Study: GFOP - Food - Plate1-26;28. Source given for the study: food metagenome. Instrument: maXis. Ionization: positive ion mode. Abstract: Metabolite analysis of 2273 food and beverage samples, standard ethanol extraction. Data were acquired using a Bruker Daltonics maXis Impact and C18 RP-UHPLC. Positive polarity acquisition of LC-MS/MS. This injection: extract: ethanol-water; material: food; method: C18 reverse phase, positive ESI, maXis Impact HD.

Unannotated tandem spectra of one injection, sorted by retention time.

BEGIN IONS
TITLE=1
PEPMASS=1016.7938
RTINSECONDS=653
875.567 11
613.339 19
569.311 12
309.275 7
308.268 21
307.265 100
264.240 6
263.238 32
245.228 16
133.087 12
END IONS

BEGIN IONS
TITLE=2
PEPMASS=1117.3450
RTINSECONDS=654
1114.133 11
1113.788 14
1113.449 8
1052.677 7
1051.679 15
308.269 30
307.264 100
264.242 6
263.237 21
245.226 11
END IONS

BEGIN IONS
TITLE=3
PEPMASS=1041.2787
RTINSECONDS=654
1041.274 42
1039.724 9
919.599 7
308.266 22
307.264 100
264.243 5
263.236 28
245.226 16
163.149 6
133.085 9
END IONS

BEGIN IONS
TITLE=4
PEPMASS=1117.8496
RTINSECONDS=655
1114.453 6
1114.119 8
1113.791 7
1052.680 7
1051.680 11
309.276 5
308.270 25
307.265 100
263.236 17
245.227 12
END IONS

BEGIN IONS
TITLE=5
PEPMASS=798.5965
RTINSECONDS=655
749.516 10
659.599 8
625.511 11
308.267 10
307.263 42
263.233 9
184.073 100
146.982 18
133.087 9
109.102 7
END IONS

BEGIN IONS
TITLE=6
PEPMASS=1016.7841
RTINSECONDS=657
1014.709 9
875.571 12
613.341 20
569.312 22
309.279 11
308.267 27
307.265 100
281.246 9
263.238 35
245.226 18
END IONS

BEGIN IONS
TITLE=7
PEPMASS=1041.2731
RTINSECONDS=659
1041.280 50
919.599 9
657.376 10
311.294 8
308.267 27
307.264 100
264.244 9
263.236 32
245.227 19
133.086 17
END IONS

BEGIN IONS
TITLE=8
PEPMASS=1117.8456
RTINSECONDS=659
1114.116 11
1113.791 10
1052.672 7
1051.668 11
308.267 17
307.263 100
264.241 6
263.238 18
245.226 10
133.087 7
END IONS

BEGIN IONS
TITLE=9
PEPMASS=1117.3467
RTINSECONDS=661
1114.457 9
1114.109 8
1113.782 15
1113.456 7
1052.674 7
1051.677 12
308.269 24
307.264 100
263.237 21
245.225 8
END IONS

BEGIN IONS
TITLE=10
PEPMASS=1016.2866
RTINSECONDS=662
875.565 14
613.338 32
569.312 16
309.279 11
308.266 22
307.263 100
281.245 9
263.236 43
245.227 20
133.084 10
END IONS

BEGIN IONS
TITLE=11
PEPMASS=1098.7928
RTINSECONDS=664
1098.793 20
1007.646 5
309.276 7
308.266 20
307.264 100
263.238 18
245.224 9
239.150 5
177.109 6
133.088 4
END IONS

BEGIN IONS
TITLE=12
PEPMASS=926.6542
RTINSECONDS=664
926.654 13
816.501 7
794.974 5
309.279 5
308.269 20
307.264 100
263.237 13
245.227 13
195.123 5
133.086 7
END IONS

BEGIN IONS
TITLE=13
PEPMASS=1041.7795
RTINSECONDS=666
1041.781 42
1040.058 16
1039.728 15
1039.050 11
308.267 20
307.264 100
264.241 12
263.238 28
245.227 21
133.085 13
END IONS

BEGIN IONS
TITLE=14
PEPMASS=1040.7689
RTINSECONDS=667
1040.777 40
1039.055 6
1037.719 6
657.373 9
308.266 20
307.264 100
263.235 23
245.227 16
133.087 12
109.104 6
END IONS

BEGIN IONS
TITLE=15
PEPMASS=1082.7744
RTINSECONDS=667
657.364 9
351.291 6
308.267 26
307.263 100
281.250 9
264.238 8
263.240 29
245.228 19
151.096 6
133.085 7
END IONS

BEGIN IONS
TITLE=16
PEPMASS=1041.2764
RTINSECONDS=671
1041.281 48
1039.738 8
657.362 7
613.342 8
309.279 11
308.267 17
307.264 100
263.238 24
245.226 10
133.088 7
END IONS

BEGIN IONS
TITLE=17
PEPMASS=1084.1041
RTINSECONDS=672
1084.094 34
1014.161 5
309.276 6
308.266 26
307.264 100
264.240 6
263.237 25
245.225 17
195.125 8
133.088 10
END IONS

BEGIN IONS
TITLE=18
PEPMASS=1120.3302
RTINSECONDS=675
1120.329 51
1052.688 6
1051.676 13
309.272 4
308.265 20
307.264 100
263.238 14
245.226 11
133.085 6
END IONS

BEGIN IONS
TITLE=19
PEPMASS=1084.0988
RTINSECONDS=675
1084.104 33
1014.646 5
1014.154 5
309.272 5
308.266 21
307.263 100
264.236 6
263.239 16
245.225 5
149.132 7
END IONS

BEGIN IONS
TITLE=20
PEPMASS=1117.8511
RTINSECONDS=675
1114.453 7
1114.111 11
1113.781 12
1052.678 11
1051.678 14
308.265 23
307.264 100
263.237 21
245.226 9
133.086 6
END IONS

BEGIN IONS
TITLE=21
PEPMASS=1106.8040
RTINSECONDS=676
1106.820 26
504.333 5
309.269 6
308.268 21
307.263 100
281.243 6
264.242 6
263.237 23
245.225 13
133.087 5
END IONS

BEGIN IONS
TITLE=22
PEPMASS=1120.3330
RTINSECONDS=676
1120.327 72
1052.678 7
1051.677 13
308.267 22
307.263 100
307.213 6
281.247 6
263.236 21
245.226 11
133.086 7
END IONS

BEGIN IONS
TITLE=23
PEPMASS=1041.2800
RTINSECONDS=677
1041.285 52
1039.736 18
919.595 7
613.337 12
308.265 21
307.263 100
264.242 7
263.236 33
245.225 8
133.089 8
END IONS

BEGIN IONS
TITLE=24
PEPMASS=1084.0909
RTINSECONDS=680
1084.100 31
1014.157 6
309.277 7
308.266 20
307.263 100
264.240 6
263.236 21
245.228 6
95.087 7
89.061 6
END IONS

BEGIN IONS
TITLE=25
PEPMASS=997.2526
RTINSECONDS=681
997.253 100
995.732 22
994.695 11
569.312 14
309.276 12
308.268 29
307.263 97
263.238 30
245.225 16
133.089 10
END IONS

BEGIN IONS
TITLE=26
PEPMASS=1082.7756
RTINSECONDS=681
1079.073 8
309.276 6
308.268 20
307.264 100
281.247 5
264.240 8
263.238 15
245.224 16
149.135 5
133.090 5
END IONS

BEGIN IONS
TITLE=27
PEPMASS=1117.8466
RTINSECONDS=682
1114.781 8
1114.432 9
1114.122 18
1113.784 12
1052.680 8
1051.669 14
308.267 21
307.264 100
263.236 20
245.226 12
END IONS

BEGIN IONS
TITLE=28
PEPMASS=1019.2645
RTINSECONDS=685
1019.269 100
1017.748 5
875.575 8
613.343 17
601.478 6
569.318 7
308.268 10
307.263 43
263.237 17
245.227 8
END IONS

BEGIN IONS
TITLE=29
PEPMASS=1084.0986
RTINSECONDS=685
1084.100 42
1013.645 10
657.363 5
309.279 7
308.266 18
307.264 100
264.238 5
263.237 17
245.227 13
133.088 11
END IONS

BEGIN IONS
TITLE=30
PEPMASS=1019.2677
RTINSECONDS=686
1019.266 100
875.575 6
613.340 11
601.482 6
569.318 9
438.294 7
308.268 11
307.262 37
263.236 15
245.226 8
END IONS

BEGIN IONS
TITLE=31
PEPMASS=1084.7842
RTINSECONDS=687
1084.788 37
1014.149 7
1013.641 7
963.626 6
309.277 7
308.264 20
307.264 100
263.237 21
245.225 9
133.087 7
END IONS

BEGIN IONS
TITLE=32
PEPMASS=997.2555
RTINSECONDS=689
997.255 88
995.729 13
994.696 9
994.367 11
994.021 8
569.312 11
308.267 19
307.264 100
263.240 32
245.228 6
END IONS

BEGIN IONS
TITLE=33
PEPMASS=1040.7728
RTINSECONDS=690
1040.768 52
1038.386 8
613.351 12
308.266 21
307.265 100
264.244 10
263.236 31
245.225 12
135.118 7
133.086 14
END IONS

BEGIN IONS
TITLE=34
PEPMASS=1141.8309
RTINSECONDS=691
1141.837 54
1095.699 8
1084.432 6
309.278 8
308.265 25
307.263 100
264.236 6
263.237 25
245.224 11
133.088 13
END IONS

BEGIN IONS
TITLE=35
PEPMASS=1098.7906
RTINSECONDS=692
1098.775 43
1007.648 5
325.271 6
309.279 7
308.270 21
307.263 100
263.237 23
245.229 18
177.112 5
133.087 8
END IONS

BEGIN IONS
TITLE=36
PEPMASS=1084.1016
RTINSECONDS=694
1084.102 41
1014.656 5
1014.148 7
308.268 21
307.263 100
263.240 17
245.227 12
177.110 5
133.088 8
95.086 5
END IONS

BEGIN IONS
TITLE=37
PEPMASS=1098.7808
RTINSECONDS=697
1007.654 11
309.276 7
308.268 25
307.265 100
263.237 25
245.226 12
195.123 8
161.131 6
133.083 6
89.060 7
END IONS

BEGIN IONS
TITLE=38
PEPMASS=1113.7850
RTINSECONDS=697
1113.779 33
1052.664 8
1051.677 9
309.274 6
308.268 20
307.264 100
307.212 6
263.239 16
245.227 11
95.088 6
END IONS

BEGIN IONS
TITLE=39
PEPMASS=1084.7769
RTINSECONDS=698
1084.779 40
1014.662 6
1014.139 5
1013.642 6
701.393 6
309.278 6
308.267 22
307.263 100
263.236 18
245.225 6
END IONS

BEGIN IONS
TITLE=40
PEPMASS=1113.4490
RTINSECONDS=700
1113.444 25
1051.674 10
309.276 7
308.265 20
307.263 100
264.243 7
263.235 23
245.226 11
195.123 7
133.083 6
END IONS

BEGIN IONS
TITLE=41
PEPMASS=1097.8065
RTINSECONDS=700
1097.814 25
1008.632 5
1007.654 6
308.267 22
307.265 100
264.244 6
263.237 23
245.225 6
195.124 5
133.085 7
END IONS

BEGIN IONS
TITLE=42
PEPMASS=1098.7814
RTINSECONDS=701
1098.779 45
1007.651 6
308.265 25
307.263 100
281.251 5
263.237 18
245.227 16
177.118 6
133.087 8
89.062 7
END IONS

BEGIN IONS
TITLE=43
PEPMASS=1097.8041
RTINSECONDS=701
1097.806 20
1095.756 5
1007.626 5
309.275 7
308.268 21
307.263 100
263.235 15
246.230 5
245.226 8
133.086 13
END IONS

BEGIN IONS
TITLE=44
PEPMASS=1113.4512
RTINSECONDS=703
1113.442 26
1052.677 4
1051.671 9
309.271 7
308.268 21
307.265 100
263.240 18
245.226 8
195.127 5
133.088 6
END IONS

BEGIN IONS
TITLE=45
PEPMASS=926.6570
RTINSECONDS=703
926.649 38
816.484 7
794.981 7
794.475 11
309.275 7
308.264 17
307.264 100
263.237 12
245.228 7
177.112 8
END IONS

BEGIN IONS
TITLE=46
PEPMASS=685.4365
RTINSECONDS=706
685.437 100
685.334 5
END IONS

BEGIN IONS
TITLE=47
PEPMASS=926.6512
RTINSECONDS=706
926.653 48
816.995 8
816.487 8
794.975 10
794.487 10
308.268 24
307.264 100
263.239 20
245.226 10
133.086 8
END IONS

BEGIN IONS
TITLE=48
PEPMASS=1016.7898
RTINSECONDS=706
1015.023 14
1014.703 16
875.575 20
613.344 41
601.480 14
569.312 19
308.265 22
307.265 100
263.238 44
245.227 20
END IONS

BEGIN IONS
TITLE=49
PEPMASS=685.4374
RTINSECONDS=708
685.436 100
307.256 7
END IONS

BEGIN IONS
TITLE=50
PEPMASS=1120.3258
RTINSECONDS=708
1120.325 100
1053.683 5
1052.693 7
1051.681 14
309.276 4
308.266 23
307.262 82
289.248 5
263.237 11
245.226 8
END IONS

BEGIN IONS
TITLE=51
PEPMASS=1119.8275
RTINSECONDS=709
1119.823 75
1052.685 11
1051.681 16
351.287 4
309.277 7
308.267 16
307.264 100
263.237 20
245.225 11
165.126 5
END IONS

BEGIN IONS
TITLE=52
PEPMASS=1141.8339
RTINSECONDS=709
1141.842 49
1138.122 6
1096.699 7
1095.713 8
308.267 25
307.263 100
263.238 18
245.227 16
177.116 6
89.060 6
END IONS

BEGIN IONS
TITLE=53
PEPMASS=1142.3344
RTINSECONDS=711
1142.338 71
1096.690 6
1095.725 5
309.276 5
308.266 24
307.264 100
263.239 20
245.227 13
195.123 5
133.093 6
END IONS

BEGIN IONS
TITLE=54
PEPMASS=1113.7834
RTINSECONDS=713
1113.785 45
1052.683 7
1051.673 10
308.268 25
307.265 100
264.246 7
263.237 20
245.227 11
195.123 6
133.086 12
END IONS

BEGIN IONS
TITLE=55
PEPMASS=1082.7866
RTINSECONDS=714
657.368 11
309.276 6
308.267 23
307.263 100
281.245 6
264.240 6
263.237 24
245.230 10
239.149 5
195.120 6
END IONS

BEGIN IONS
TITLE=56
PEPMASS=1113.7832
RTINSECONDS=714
1113.784 32
1111.771 5
1052.678 6
1051.671 8
308.268 15
307.263 100
264.243 4
263.237 19
245.227 10
133.084 6
END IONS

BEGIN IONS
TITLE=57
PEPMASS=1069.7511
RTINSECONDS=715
1069.756 29
1067.713 6
919.598 5
787.518 6
308.265 30
307.264 100
263.235 15
245.226 12
161.133 5
133.085 7
END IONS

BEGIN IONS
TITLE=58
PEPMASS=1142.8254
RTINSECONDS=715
1142.840 69
1095.682 8
351.297 6
309.273 6
308.268 33
307.263 100
263.236 15
245.227 9
195.125 7
133.085 6
END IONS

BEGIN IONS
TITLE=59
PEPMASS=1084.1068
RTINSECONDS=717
1084.094 51
1035.660 4
1014.637 4
1014.133 4
1013.650 6
308.267 27
307.264 100
263.238 25
245.225 14
133.086 8
END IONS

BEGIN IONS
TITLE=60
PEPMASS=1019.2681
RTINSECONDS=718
1019.267 100
1017.748 6
1015.715 5
875.564 5
613.344 10
569.318 7
308.268 8
307.264 33
263.239 17
245.227 9
END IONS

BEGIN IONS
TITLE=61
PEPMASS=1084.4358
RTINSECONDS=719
1084.433 56
1014.141 8
1013.639 11
645.509 5
308.269 18
307.263 100
264.242 7
263.236 23
245.228 8
133.086 8
END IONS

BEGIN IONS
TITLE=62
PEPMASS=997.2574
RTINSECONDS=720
997.252 100
995.736 18
994.358 10
994.007 9
993.687 9
569.317 13
307.263 56
263.238 21
245.229 9
133.086 9
END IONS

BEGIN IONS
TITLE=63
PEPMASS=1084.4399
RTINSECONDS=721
1084.430 49
1082.746 6
1082.418 6
1013.650 6
309.270 6
308.270 19
307.265 100
263.237 19
245.226 13
133.086 7
END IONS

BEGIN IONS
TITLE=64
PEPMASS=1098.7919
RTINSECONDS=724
1098.784 56
1007.652 9
309.276 6
308.266 18
307.264 100
263.236 14
245.227 11
195.120 6
151.095 5
133.087 7
END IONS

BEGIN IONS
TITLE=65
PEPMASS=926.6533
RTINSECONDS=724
926.651 70
816.494 10
794.985 11
794.479 9
309.276 9
308.269 18
307.264 100
263.239 20
245.225 11
133.087 12
END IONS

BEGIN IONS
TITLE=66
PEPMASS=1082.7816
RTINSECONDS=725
1079.748 7
1013.643 8
701.386 6
673.451 5
308.265 21
307.262 100
281.250 5
263.239 20
245.226 10
195.118 5
END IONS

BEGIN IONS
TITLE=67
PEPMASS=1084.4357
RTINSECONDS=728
1084.436 64
1082.746 8
1014.143 10
657.364 8
365.268 8
308.267 24
307.265 100
263.238 22
245.226 11
133.086 9
END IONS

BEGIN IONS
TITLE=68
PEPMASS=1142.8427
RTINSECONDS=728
1142.826 76
1140.823 5
1096.701 9
1095.692 10
309.270 9
308.264 25
307.264 100
263.235 10
245.226 11
133.083 11
END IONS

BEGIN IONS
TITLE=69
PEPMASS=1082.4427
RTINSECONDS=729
1079.075 8
1013.647 7
657.364 9
309.272 6
308.269 18
307.263 100
281.238 6
263.237 22
245.226 14
133.087 10
END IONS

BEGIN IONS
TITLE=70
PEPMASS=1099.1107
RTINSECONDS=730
1099.107 68
1008.652 7
309.271 10
308.270 24
307.264 100
283.175 5
263.238 18
245.225 12
195.126 5
133.087 14
END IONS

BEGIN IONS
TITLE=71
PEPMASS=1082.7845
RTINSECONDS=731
1079.084 5
1014.663 9
1014.158 7
963.630 6
308.268 24
307.264 100
264.241 6
263.237 11
245.224 9
133.086 10
END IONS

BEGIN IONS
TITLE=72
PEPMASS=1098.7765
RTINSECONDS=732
1098.783 58
1096.778 7
308.267 22
307.264 100
264.239 7
263.239 15
245.228 10
151.096 6
137.134 7
133.085 6
END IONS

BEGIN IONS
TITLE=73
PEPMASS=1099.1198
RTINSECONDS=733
1099.106 53
999.688 5
309.279 6
308.268 19
307.263 100
264.248 5
263.240 22
245.224 13
239.148 7
195.123 8
END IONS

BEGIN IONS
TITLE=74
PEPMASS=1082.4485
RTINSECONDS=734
1080.417 7
1079.450 8
1014.156 8
309.279 8
308.268 20
307.263 100
263.239 25
245.224 11
165.128 9
133.088 9
END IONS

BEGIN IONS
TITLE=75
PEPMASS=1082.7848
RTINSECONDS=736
1013.638 10
657.366 7
309.280 8
308.264 25
307.264 100
281.249 8
264.240 8
263.237 30
245.227 11
177.115 8
END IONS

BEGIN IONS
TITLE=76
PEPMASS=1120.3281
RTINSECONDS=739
1120.325 100
1052.679 6
1051.679 8
309.275 6
308.266 26
307.263 85
264.237 4
263.234 18
245.227 14
195.124 5
END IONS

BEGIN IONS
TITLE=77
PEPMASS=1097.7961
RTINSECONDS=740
1097.812 46
1008.650 5
831.527 5
308.267 26
307.264 100
307.220 6
264.237 6
263.239 27
245.228 11
95.086 6
END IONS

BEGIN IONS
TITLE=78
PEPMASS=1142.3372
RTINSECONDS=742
1142.335 89
1096.707 8
1095.691 10
309.272 9
308.268 24
307.263 100
263.236 24
245.226 14
195.122 9
133.088 9
END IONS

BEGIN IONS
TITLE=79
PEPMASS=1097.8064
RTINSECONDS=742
1097.807 37
1007.650 9
309.276 5
308.268 17
307.264 100
263.236 22
245.229 9
195.123 8
177.117 7
133.086 9
END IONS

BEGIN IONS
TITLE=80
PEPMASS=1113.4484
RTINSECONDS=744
1113.448 48
1052.652 5
991.645 6
308.267 17
307.264 100
264.241 7
263.237 20
245.227 8
179.146 6
121.098 6
END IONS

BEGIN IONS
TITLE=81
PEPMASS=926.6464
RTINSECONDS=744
926.657 61
794.483 11
309.278 10
308.269 19
307.262 100
264.240 11
263.239 15
245.228 13
133.085 10
89.061 10
END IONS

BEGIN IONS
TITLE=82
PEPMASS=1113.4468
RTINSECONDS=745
1113.445 43
1052.684 7
1051.666 13
309.272 9
308.264 18
307.264 100
281.249 9
263.236 15
245.229 11
133.086 5
END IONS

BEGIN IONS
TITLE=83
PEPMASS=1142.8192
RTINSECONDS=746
1142.830 80
1096.701 5
1095.710 11
308.267 20
307.264 100
264.239 8
263.238 15
245.228 11
133.086 11
123.116 5
END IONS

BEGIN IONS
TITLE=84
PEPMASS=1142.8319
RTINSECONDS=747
1142.827 71
1096.702 8
1095.703 8
309.279 6
308.264 20
307.262 100
281.249 5
263.240 20
245.224 12
111.118 5
END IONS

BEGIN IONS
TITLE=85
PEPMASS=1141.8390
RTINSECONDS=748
1141.831 62
1138.098 6
1096.710 7
1095.706 10
309.279 12
308.270 17
307.263 100
263.237 20
245.227 9
133.085 7
END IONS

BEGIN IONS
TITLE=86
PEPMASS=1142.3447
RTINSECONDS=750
1142.340 100
1138.115 10
1095.711 10
309.280 9
308.267 23
307.263 75
263.241 25
245.227 12
137.134 7
133.085 9
END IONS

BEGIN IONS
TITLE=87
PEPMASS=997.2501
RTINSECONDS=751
997.254 100
995.733 10
994.360 7
994.027 9
569.318 13
525.284 6
308.266 8
307.263 43
263.237 16
245.228 8
END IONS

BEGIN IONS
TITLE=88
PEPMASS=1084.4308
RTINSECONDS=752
1084.435 73
1082.747 7
963.619 7
657.366 8
308.268 30
307.262 100
263.236 30
245.225 11
137.129 8
133.084 10
END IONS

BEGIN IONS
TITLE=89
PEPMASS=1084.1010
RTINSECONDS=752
1084.097 60
1082.422 5
1013.643 7
365.264 6
308.266 25
307.263 100
281.248 5
263.239 18
245.226 12
133.085 6
END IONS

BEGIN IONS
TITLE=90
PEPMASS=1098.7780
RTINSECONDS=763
1098.783 61
1007.640 6
309.262 5
308.267 16
307.264 100
263.236 20
245.229 14
195.123 5
165.167 4
161.133 5
END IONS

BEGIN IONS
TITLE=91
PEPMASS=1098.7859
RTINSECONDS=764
1098.777 92
1096.767 5
948.106 6
311.295 5
309.271 5
308.268 20
307.263 100
263.236 15
245.224 13
97.103 5
END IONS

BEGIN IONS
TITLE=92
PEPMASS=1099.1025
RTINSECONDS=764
1099.104 75
309.271 8
308.266 20
307.264 100
264.239 7
263.239 28
245.227 6
195.124 9
179.143 6
133.088 11
END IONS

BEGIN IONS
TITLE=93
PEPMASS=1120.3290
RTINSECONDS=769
1120.330 100
1118.780 6
1117.773 6
1051.658 8
308.267 13
307.262 85
264.239 6
263.239 14
245.227 12
163.145 6
END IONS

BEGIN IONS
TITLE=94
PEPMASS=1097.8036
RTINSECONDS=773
1097.807 54
1007.645 9
309.280 7
308.266 30
307.263 100
263.234 19
245.227 15
179.183 8
147.116 8
109.102 8
END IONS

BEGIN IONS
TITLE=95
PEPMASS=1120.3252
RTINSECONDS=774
1120.324 100
1117.445 6
1052.681 7
1051.674 9
309.273 6
308.268 17
307.263 87
263.234 13
245.222 11
133.087 9
END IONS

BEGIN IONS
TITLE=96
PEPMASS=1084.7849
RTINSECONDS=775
1084.781 83
1083.074 10
1013.654 11
701.394 11
657.369 9
308.267 22
307.263 100
263.239 24
245.233 8
177.112 10
END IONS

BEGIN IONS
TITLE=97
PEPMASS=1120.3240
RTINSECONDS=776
1120.326 100
1118.762 7
1051.679 10
309.277 5
308.268 17
307.263 64
263.240 22
245.227 15
133.087 5
121.106 5
END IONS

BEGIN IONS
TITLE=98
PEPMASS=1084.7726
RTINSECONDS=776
1084.786 66
1082.414 8
1082.067 11
821.605 7
657.366 9
308.268 21
307.263 100
263.236 25
245.223 11
133.087 7
END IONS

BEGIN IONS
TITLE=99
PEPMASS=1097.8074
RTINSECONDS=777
1097.810 47
1007.656 7
309.279 7
308.265 18
307.264 100
264.240 5
263.237 20
245.226 13
177.112 5
133.084 7
END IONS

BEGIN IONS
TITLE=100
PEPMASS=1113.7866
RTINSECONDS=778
1113.780 58
1051.670 11
309.276 5
308.263 32
307.263 100
263.239 20
245.226 10
239.149 6
195.125 5
89.061 9
END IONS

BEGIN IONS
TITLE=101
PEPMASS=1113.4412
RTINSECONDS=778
1113.451 41
1052.668 5
1051.693 9
309.274 6
308.266 21
307.264 100
263.237 21
246.231 8
245.227 11
133.088 5
END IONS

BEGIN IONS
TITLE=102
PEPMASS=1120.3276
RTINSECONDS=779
1120.323 87
1118.787 11
1118.462 6
1051.679 8
308.268 24
307.265 100
281.248 5
263.238 26
245.228 11
207.175 5
END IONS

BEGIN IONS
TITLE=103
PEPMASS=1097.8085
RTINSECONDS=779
1097.810 43
1008.647 7
309.273 7
308.267 17
307.263 100
264.236 5
263.237 19
245.225 9
207.174 5
195.123 7
END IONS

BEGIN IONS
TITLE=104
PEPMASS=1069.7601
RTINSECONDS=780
1069.761 71
1067.730 6
991.629 7
308.267 25
307.263 100
263.237 26
245.225 11
175.149 8
133.088 6
109.102 7
END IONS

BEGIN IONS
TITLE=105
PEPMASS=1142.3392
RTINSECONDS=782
1142.340 75
1096.708 7
1095.717 9
309.275 6
308.267 28
307.263 100
264.234 5
263.238 10
245.226 11
133.086 10
END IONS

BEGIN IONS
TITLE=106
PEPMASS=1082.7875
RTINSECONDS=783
1079.734 8
1079.414 11
1079.067 12
1078.744 10
657.365 7
308.266 31
307.265 100
263.239 20
245.225 13
133.084 10
END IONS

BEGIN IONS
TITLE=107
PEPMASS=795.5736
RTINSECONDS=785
786.597 21
783.571 15
782.561 24
750.515 10
749.510 21
625.517 26
603.545 11
307.263 22
184.073 100
146.982 42
END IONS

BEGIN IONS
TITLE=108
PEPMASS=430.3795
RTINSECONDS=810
430.380 23
205.123 10
177.092 4
166.094 10
165.092 100
164.083 24
END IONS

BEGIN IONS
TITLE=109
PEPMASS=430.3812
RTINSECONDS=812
430.380 13
205.123 5
177.091 4
166.095 8
165.091 100
164.085 19
137.093 6
END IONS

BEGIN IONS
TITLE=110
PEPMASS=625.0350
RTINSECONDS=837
623.032 17
622.029 100
540.006 10
477.990 4
END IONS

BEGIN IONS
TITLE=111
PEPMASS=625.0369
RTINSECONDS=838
623.032 18
622.029 100
540.006 11
477.989 5
END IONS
